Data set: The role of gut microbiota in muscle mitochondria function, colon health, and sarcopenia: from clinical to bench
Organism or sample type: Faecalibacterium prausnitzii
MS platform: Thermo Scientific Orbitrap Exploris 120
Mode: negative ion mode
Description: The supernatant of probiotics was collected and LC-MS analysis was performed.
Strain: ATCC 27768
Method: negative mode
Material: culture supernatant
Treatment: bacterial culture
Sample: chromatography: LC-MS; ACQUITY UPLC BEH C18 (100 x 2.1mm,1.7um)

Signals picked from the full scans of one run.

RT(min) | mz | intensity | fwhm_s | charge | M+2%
0.84 | 191.0 | 1.2e7 | 7 | - | -
0.84 | 299.1 | 1.1e7 | 5 | - | -
0.84 | 258.1 | 3.3e6 | 5 | - | -
0.85 | 271.1 | 1.7e7 | 3 | - | -
0.85 | 161.1 | 6.1e6 | 11 | - | -
0.87 | 224.1 | 3.3e6 | 5 | - | -
0.89 | 274.1 | 6.5e7 | 5 | 1 | 1
0.90 | 210.1 | 5.7e7 | 5 | 1 | -
0.90 | 242.2 | 3.5e6 | 3 | - | -
0.91 | 226.1 | 6.3e6 | 5 | - | -
0.91 | 135.0 | 6.0e6 | 3 | - | -
0.93 | 87.0 | 3.7e8 | 10 | - | -
0.93 | 249.1 | 1.3e7 | 3 | - | -
0.95 | 95.0 | 5.2e7 | 6 | 1 | 5
0.95 | 219.1 | 1.2e7 | 5 | - | -
0.95 | 201.1 | 4.4e6 | 24 | - | -
0.95 | 171.0 | 3.5e6 | 5 | - | -
0.99 | 249.1 | 6.3e7 | 3 | - | -
0.99 | 321.1 | 3.5e6 | 5 | - | -
1.01 | 337.1 | 3.5e6 | 9 | 1 | -
1.03 | 233.1 | 3.0e8 | 5 | 1 | -
1.03 | 127.0 | 4.6e6 | 6 | - | -
1.04 | 249.1 | 9.1e7 | 4 | 1 | 1
1.04 | 197.0 | 2.7e7 | 7 | 1 | -
1.04 | 289.1 | 3.2e6 | 15 | - | -
1.05 | 283.1 | 9.8e6 | 6 | 1 | -
1.06 | 89.0 | 4.3e6 | 18 | - | -
1.07 | 420.1 | 3.5e6 | 5 | 1 | -
1.10 | 87.0 | 4.4e8 | 5 | 1 | -
1.11 | 200.1 | 3.9e7 | 13 | - | -
1.11 | 113.0 | 5.5e6 | 6 | - | -
1.11 | 273.1 | 4.3e6 | 15 | - | -
1.12 | 210.1 | 5.3e7 | 5 | 1 | -
1.12 | 170.0 | 4.8e7 | 11 | 1 | 5
1.12 | 126.0 | 3.4e7 | 11 | - | -
1.12 | 117.1 | 2.3e7 | 13 | 1 | -
1.12 | 190.1 | 1.8e7 | 13 | - | -
1.12 | 218.1 | 9.4e6 | 13 | - | -
1.14 | 320.0 | 3.2e6 | 7 | - | -
1.20 | 147.1 | 5.4e6 | 13 | - | -
